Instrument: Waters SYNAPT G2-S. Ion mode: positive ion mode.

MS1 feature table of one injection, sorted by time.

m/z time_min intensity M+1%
174.092 2.64 2.6e3 -
130.065 2.64 2.1e3 -
146.060 2.64 2.0e3 -
268.117 2.64 1.8e3 -
130.050 2.64 1.2e3 -
453.172 2.64 8.8e2 -
285.115 2.64 8.8e2 -
249.074 2.64 6.0e2 -
217.106 2.64 4.7e2 -
121.019 2.64 4.7e2 -
371.131 2.66 3.9e3 -
644.181 2.66 3.0e3 35
118.065 2.66 2.3e3 -
302.142 2.66 2.3e3 -
275.091 2.66 1.9e3 -
267.157 2.66 1.8e3 -
235.133 2.66 1.5e3 -
649.137 2.66 1.4e3 -
253.143 2.66 1.2e3 -
207.065 2.66 1.0e3 -
193.086 2.66 7.8e2 -
240.123 2.66 5.9e2 -
319.153 2.66 5.7e2 -
229.122 2.66 5.5e2 -
290.139 2.66 4.7e2 -
245.155 2.66 4.4e2 -
175.039 2.66 4.0e2 -
197.129 2.68 7.9e3 -
266.137 2.68 4.0e3 -
451.123 2.68 2.4e3 26
167.107 2.68 2.3e3 -
123.117 2.68 2.1e3 -
248.147 2.68 1.7e3 -
196.134 2.68 1.7e3 -
371.034 2.68 1.6e3 27
447.091 2.68 1.5e3 -
297.168 2.68 1.4e3 -
151.112 2.68 1.3e3 -
193.134 2.68 7.9e2 -
186.112 2.68 5.2e2 -
